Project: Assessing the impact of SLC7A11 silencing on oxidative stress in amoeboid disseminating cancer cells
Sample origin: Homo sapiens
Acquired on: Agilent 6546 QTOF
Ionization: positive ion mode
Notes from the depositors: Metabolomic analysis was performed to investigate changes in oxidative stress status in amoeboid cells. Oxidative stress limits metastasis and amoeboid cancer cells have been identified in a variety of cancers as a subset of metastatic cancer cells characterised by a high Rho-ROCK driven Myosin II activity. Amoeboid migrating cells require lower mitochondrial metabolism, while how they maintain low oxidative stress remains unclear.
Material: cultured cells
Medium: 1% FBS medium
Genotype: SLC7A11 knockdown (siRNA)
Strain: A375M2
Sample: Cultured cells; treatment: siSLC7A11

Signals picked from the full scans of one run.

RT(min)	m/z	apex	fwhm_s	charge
9.22	331.073	4.2e4	14	-
9.24	261.122	1.1e5	6	1
9.24	307.127	1.1e5	6	1
9.24	379.956	8.5e4	16	1
9.24	135.067	3.7e4	6	1
9.24	343.986	3.1e4	14	1
9.25	100.010	3.4e4	14	-
9.27	126.080	1.4e5	8	-
9.27	182.011	8.5e4	16	1
9.27	198.952	4.7e4	55	-
9.29	325.069	8.7e5	12	1
9.29	357.974	1.9e5	14	1
9.29	281.079	5.0e4	13	-
9.29	120.989	3.6e4	13	-
9.30	126.054	3.9e6	14	1
9.30	166.046	1.4e6	14	1
9.30	144.065	2.5e5	13	1
9.30	353.068	1.8e5	11	1
9.30	518.107	1.1e5	9	1
9.30	393.207	9.1e4	6	1
9.30	220.934	8.9e4	16	-
9.30	309.103	6.8e4	14	-
9.30	683.146	6.3e4	7	1
9.30	341.997	3.9e4	14	-
9.30	538.978	3.5e4	14	1
9.30	395.921	3.2e4	18	1
9.30	506.073	2.7e4	14	1
9.32	188.028	7.1e5	13	1
9.32	309.091	3.2e5	13	1
9.32	221.112	2.0e5	14	1
9.32	237.090	1.1e5	13	-
9.32	468.126	8.0e4	11	1
9.32	501.032	5.3e4	12	1
9.32	412.860	3.1e4	69	-
9.32	385.972	3.1e4	14	-
9.32	523.007	3.1e4	14	-
9.32	363.980	2.7e4	15	1
9.34	138.022	2.2e5	16	-
9.35	347.050	4.0e4	14	-
9.37	122.044	3.8e4	17	-
9.40	114.091	2.6e4	7	-
9.44	246.168	4.9e4	7	1
9.47	180.062	7.2e4	29	1
9.49	261.122	3.0e5	6	1
9.49	329.109	1.8e5	6	1
9.49	307.127	1.1e5	6	1
9.49	130.158	9.0e4	5	1
9.49	135.067	7.6e4	6	1
9.50	696.534	2.6e4	5	1
9.52	113.022	2.8e4	25	1
9.54	197.127	1.2e6	5	1
9.54	265.114	1.4e5	6	1
9.54	243.132	9.9e4	5	1
9.54	437.233	9.8e4	6	1
9.57	181.096	1.7e5	6	1
9.57	229.099	1.1e5	6	1
9.57	275.104	7.3e4	6	1
9.57	158.026	3.2e4	11	1
9.57	246.168	3.2e4	5	-
9.59	304.094	7.7e4	13	1
9.59	772.092	5.3e4	13	1
9.59	370.104	3.3e4	11	1
9.60	558.184	2.0e6	12	1
9.60	580.165	7.6e5	10	1
9.60	362.239	1.0e5	7	1
9.60	483.151	7.8e4	12	1
9.60	596.133	6.5e4	11	1
9.60	201.068	6.0e4	13	1
9.60	291.093	4.3e4	7	1
9.62	298.569	6.6e4	13	2
9.62	611.482	3.8e4	5	1
9.62	602.146	3.3e4	12	-
9.72	174.184	6.4e4	6	1
9.74	481.259	9.8e4	5	1
9.75	102.925	3.4e4	91	-
9.82	214.917	1.6e5	136	-
9.85	171.098	2.7e4	9	1
9.90	525.285	8.3e4	5	1
9.90	116.940	3.0e4	92	-
10.02	181.096	1.4e5	6	1
10.02	229.099	1.1e5	6	1
10.02	275.104	3.7e4	6	1
10.02	297.086	3.6e4	6	1
10.07	569.311	8.1e4	5	1
10.09	475.322	1.3e5	6	1
10.10	211.143	2.3e6	6	1
10.10	257.148	3.6e5	6	1
10.10	143.081	1.6e5	6	1
10.10	155.081	5.1e4	6	-
10.10	279.130	3.2e4	5	-
10.12	318.140	2.8e5	6	1
10.14	857.366	4.7e4	7	-
10.14	857.266	3.9e4	6	2
10.15	779.607	4.7e4	7	-
10.15	857.466	4.3e4	7	-
10.15	779.517	4.3e4	7	-
10.15	779.789	3.9e4	7	-
10.15	779.425	3.6e4	7	-
10.15	779.699	3.6e4	8	-
10.15	857.566	3.5e4	8	-
10.15	952.515	2.8e4	6	-
10.20	613.337	7.1e4	5	1
10.25	211.143	1.5e6	6	1
10.25	257.148	2.0e5	6	1
10.25	169.096	1.5e5	5	1
10.25	155.080	9.9e4	5	1
10.30	236.898	4.3e4	90	-
10.34	657.363	6.4e4	6	1
10.35	475.323	2.3e5	5	1
10.40	588.406	4.1e4	5	1
10.45	701.388	4.2e4	5	1
10.45	362.189	3.5e4	5	2
10.49	120.055	1.2e5	9	1
10.49	318.140	5.5e4	6	1
10.57	384.202	2.8e4	6	2
10.69	372.120	1.2e5	14	1
10.71	348.114	5.6e4	6	1
10.74	211.143	1.3e6	6	1
10.74	318.140	2.7e5	5	1
10.74	169.096	1.5e5	6	1
10.74	279.129	1.3e5	6	1
10.74	126.054	1.3e5	7	-
10.74	257.148	1.3e5	6	1
10.74	155.080	8.5e4	6	1
10.74	355.061	2.9e4	6	1
10.76	326.115	3.7e4	14	-
10.79	348.235	3.4e4	8	1
10.91	300.335	3.3e4	6	-
10.92	257.147	1.5e5	6	1
10.92	143.080	9.7e4	6	-
10.92	296.158	7.6e4	6	1
10.92	318.140	5.9e4	6	-
10.94	211.142	1.5e6	6	1
10.94	279.129	2.1e5	5	1
10.94	155.080	3.6e4	6	-
10.97	394.101	5.8e4	6	1
10.99	348.114	3.7e4	6	-
11.04	304.209	3.1e4	5	-
11.17	273.165	3.2e4	8	-
11.21	318.139	5.3e4	6	-
11.22	304.209	3.0e4	5	-
11.29	309.124	3.4e4	7	-
11.36	188.069	5.9e4	6	-
11.36	330.142	4.0e4	6	1
11.36	284.137	3.1e4	5	1
11.39	236.898	4.5e4	22	-
11.41	196.906	1.3e5	34	-
11.41	158.959	8.3e4	38	-
11.41	118.920	8.1e4	135	-
11.41	390.878	6.9e4	14	-
11.42	176.970	7.4e4	15	-
11.44	335.098	1.2e5	7	1
11.47	332.124	6.1e4	6	1
11.47	126.054	5.5e4	9	-
11.47	574.028	2.7e4	5	1
11.49	382.101	1.5e6	6	1
11.49	360.119	1.4e6	6	1
11.49	261.088	9.0e4	5	1
11.49	741.213	8.5e4	6	1
11.49	398.075	5.8e4	6	1
11.49	287.067	5.7e4	6	1
11.49	235.072	4.5e4	5	-
11.49	155.080	4.4e4	6	-
11.49	218.046	3.0e4	6	-
11.49	169.096	2.7e4	6	-
11.54	284.137	6.2e4	5	1
11.54	330.142	4.9e4	5	1
11.56	245.126	8.1e5	5	1
11.56	299.107	2.7e5	5	1
11.56	291.131	1.7e5	6	1
11.56	119.072	1.3e5	5	-
11.56	352.124	8.5e4	5	1
11.56	188.069	7.3e4	5	1
11.56	118.064	5.8e4	5	-
11.56	313.113	4.1e4	5	-
11.64	247.103	4.1e4	6	-
11.66	443.186	2.9e4	6	-
11.89	324.048	7.4e4	6	1
11.96	353.219	1.0e5	5	1
11.96	162.126	3.1e4	4	-
12.04	245.126	8.8e5	6	1
12.04	313.112	3.0e5	6	1
12.04	119.071	1.5e5	6	1
12.04	291.130	1.2e5	6	1
12.04	118.064	4.7e4	6	-
12.11	185.112	3.9e4	6	-
12.32	399.195	9.7e4	5	1
12.39	318.138	3.3e4	6	-
12.41	929.393	2.8e4	12	-
12.41	931.665	2.6e4	10	-
12.42	1022.532	7.3e4	10	-
12.42	1277.912	7.1e4	12	-
12.42	1022.432	6.5e4	13	-
12.42	1277.661	5.7e4	13	2
12.42	929.484	4.5e4	10	-
12.42	1277.535	4.1e4	10	2
12.42	929.848	3.3e4	10	-
12.42	1024.729	3.3e4	11	-
12.42	1278.287	3.3e4	15	-
12.42	1022.932	3.3e4	10	-
12.42	1460.325	3.0e4	11	-
12.42	1299.782	2.7e4	13	-
12.42	931.572	2.7e4	9	-
12.42	929.939	2.6e4	9	-
12.44	367.233	1.5e5	6	1
12.44	1022.633	7.0e4	10	-
12.44	1135.812	6.5e4	12	3
12.44	1277.786	6.4e4	12	-
12.44	1022.331	5.8e4	10	2
12.44	929.666	5.6e4	10	-
12.44	929.575	4.9e4	11	-
12.44	372.148	4.5e4	6	-
12.44	1022.230	4.4e4	12	2
12.44	929.757	4.2e4	11	-
12.44	190.083	3.6e4	5	-
12.44	1024.828	3.3e4	12	-
12.44	1460.191	3.2e4	10	-
12.44	1024.629	3.1e4	13	-
12.44	1024.530	2.9e4	13	2
12.44	1460.470	2.7e4	12	-
12.46	1135.699	5.2e4	10	3
12.46	1299.906	3.1e4	13	-
12.47	243.276	1.0e5	6	1
12.47	425.379	8.6e4	6	1
12.47	443.184	6.7e4	6	1
12.51	298.318	5.6e4	5	1
12.72	443.184	4.1e4	5	-
12.87	385.142	6.7e4	6	1
13.07	460.352	1.2e5	6	1
13.11	355.328	4.9e5	6	1
13.42	346.255	7.5e4	5	1
13.44	287.303	6.9e5	5	1
13.44	270.276	4.8e4	5	1
13.46	269.133	4.9e4	8	1
13.47	357.344	4.5e5	8	1
13.49	328.160	3.5e5	6	1
13.49	375.354	5.3e4	8	1
13.56	357.084	6.0e4	5	1
13.61	341.349	3.8e4	6	1
13.61	485.165	3.5e4	6	1
13.62	446.214	5.0e4	5	1
13.72	333.248	2.8e4	6	1
14.31	536.278	2.9e4	5	1
14.32	453.376	3.0e4	5	1
14.34	444.354	4.2e4	6	1
14.37	242.282	4.7e4	6	1
14.41	345.308	3.3e4	4	1
14.46	359.324	1.3e5	5	1
14.47	648.222	8.1e4	5	1
14.52	496.335	4.6e4	51	-
14.59	368.324	2.9e5	5	1
14.61	518.317	2.8e4	57	-
14.66	550.428	4.6e4	6	1
14.69	406.199	1.3e5	5	1
14.72	320.256	1.3e5	5	1
14.72	345.084	4.7e4	6	1
14.74	147.079	3.6e4	5	-
14.76	336.250	5.2e4	5	1
14.82	236.898	3.3e4	248	-
14.87	274.272	5.8e4	5	1
14.89	257.134	1.8e5	7	1
14.89	213.144	1.3e5	6	1
14.91	355.366	2.8e5	7	1
14.91	338.339	3.2e4	7	-
14.94	423.366	1.7e5	6	1
14.96	318.298	4.7e4	5	1
14.97	523.176	1.1e5	6	1
14.97	399.196	3.7e4	19	-
15.07	339.371	1.4e6	8	1
15.07	322.344	2.0e5	8	1
15.09	249.219	3.9e4	13	1
15.12	505.331	3.1e4	14	1
15.32	351.135	6.5e4	7	1
15.32	373.116	2.9e4	6	1
15.36	397.180	3.8e4	6	1
15.37	288.287	5.2e4	5	1
15.39	648.223	3.5e4	6	1
15.44	261.223	6.7e4	6	1
15.44	501.386	3.3e4	5	1
15.54	585.400	2.6e4	10	1
15.62	288.287	4.2e4	5	1
15.64	648.223	3.4e5	5	1
15.64	214.251	1.4e5	6	1
15.64	664.197	4.2e4	6	1
15.69	431.092	5.3e4	6	1
15.69	453.073	3.7e4	6	1
15.74	230.246	3.4e4	6	1
15.86	273.089	6.7e4	6	1
15.87	355.330	4.1e4	6	1
16.01	158.153	6.2e4	7	1
16.02	342.371	4.5e4	5	1
16.07	273.108	2.8e4	6	1
16.09	648.223	5.5e4	7	1
16.09	247.129	5.0e4	6	1
16.11	225.147	7.3e4	6	1
16.12	326.376	2.7e4	9	1
16.24	265.103	4.7e4	6	-
16.26	325.319	3.7e4	7	1
16.27	412.351	1.5e5	5	1
16.27	434.332	2.6e4	5	1
16.31	773.270	3.0e4	6	1
16.36	544.334	2.6e4	28	-
16.39	265.103	5.4e4	7	1
16.41	368.325	2.0e5	5	1
16.41	522.352	4.1e4	28	-
16.43	309.129	8.0e4	5	1
16.48	253.262	1.2e5	6	1
16.49	382.340	4.5e4	5	1
16.51	337.124	5.0e4	7	-
16.56	214.252	2.3e5	5	1
16.59	309.129	6.4e4	6	1
16.64	311.144	1.2e5	11	1
16.64	270.314	6.2e4	5	1
16.64	300.288	3.5e4	5	1
16.69	287.084	6.1e4	10	1
16.73	339.335	1.5e6	6	1
16.73	340.353	4.6e4	11	-
16.74	372.118	2.7e4	7	1
16.79	537.391	5.5e4	42	1
16.81	553.385	5.2e4	40	1
16.83	367.207	5.8e4	5	1
16.84	417.141	4.5e4	4	1
16.86	333.165	2.6e5	5	1
16.86	355.147	3.3e4	6	1
16.86	255.121	3.2e4	6	1
16.88	311.183	5.2e4	6	1
16.94	339.336	1.8e7	10	1
16.94	340.363	2.8e5	7	-
16.94	270.277	2.7e5	9	1
16.94	114.091	1.4e5	9	1
16.94	226.251	1.1e5	9	1
16.94	321.324	7.7e4	9	1
16.94	713.639	7.1e4	5	1
16.94	266.282	6.0e4	9	1
16.94	297.288	4.4e4	5	1
16.94	128.106	3.9e4	9	1
16.94	268.262	3.3e4	10	1
16.94	280.298	3.2e4	9	1
16.94	308.293	3.1e4	9	1
16.96	112.075	3.6e4	9	1
17.04	466.397	3.9e4	5	1
17.06	451.161	3.0e4	5	1
17.11	304.298	4.6e6	5	1
17.11	212.236	2.4e5	5	1
17.11	242.283	8.8e4	7	1
17.23	412.318	5.3e4	5	1
17.29	437.191	3.2e5	6	1
17.29	453.165	3.2e5	6	1
17.29	474.257	6.9e4	6	1
17.29	342.371	4.1e4	5	1
17.34	464.382	1.3e5	6	1
17.38	434.333	7.3e4	5	1
17.39	340.355	4.1e4	5	1
17.43	395.165	3.9e4	13	1
17.44	268.298	6.6e4	6	1
17.46	266.283	2.1e5	6	1
17.48	323.145	1.1e6	7	1
17.49	339.118	6.6e4	7	1
17.49	241.142	2.8e4	6	1
17.56	321.129	5.3e4	6	1
17.58	409.181	3.4e4	10	-
17.64	919.473	4.6e4	6	1
17.68	257.113	1.1e5	8	1
17.69	399.146	6.5e4	6	1
17.71	411.196	5.4e4	17	1
17.73	298.345	1.5e5	5	1
17.81	539.207	2.7e4	6	1
18.03	963.499	3.6e4	6	1
18.08	919.473	1.4e5	5	1
18.08	539.243	2.8e4	6	1
18.09	525.228	4.2e4	12	1
18.09	471.231	2.9e4	6	2
18.11	516.377	2.3e5	5	1
18.13	453.207	2.2e5	15	1
18.14	435.197	1.5e5	6	1
18.14	451.170	3.6e4	6	1
18.18	495.217	5.1e4	6	1
18.23	332.330	5.9e6	4	1
18.23	240.267	2.8e5	4	1
18.24	402.356	8.7e4	7	1
18.24	601.250	3.2e4	7	1
18.26	502.290	2.8e4	5	1
18.28	339.110	1.5e5	6	1
18.28	524.272	3.4e4	6	1
18.29	823.310	1.3e5	6	1
18.29	451.191	1.1e5	8	1
18.29	839.284	3.7e4	7	1
18.29	323.157	2.9e4	5	1
18.39	312.361	3.6e4	6	1
18.44	423.196	4.3e4	10	1
18.44	428.371	3.3e4	6	1
18.46	284.330	1.0e5	5	1
18.46	411.356	4.0e4	5	1
18.49	381.180	4.2e4	5	1
18.58	326.377	1.2e7	5	1
18.58	186.220	1.5e5	5	1
18.58	184.205	3.5e4	5	1
18.63	298.345	5.3e4	7	1
18.76	549.234	7.7e4	6	1
18.84	383.123	7.6e4	5	1
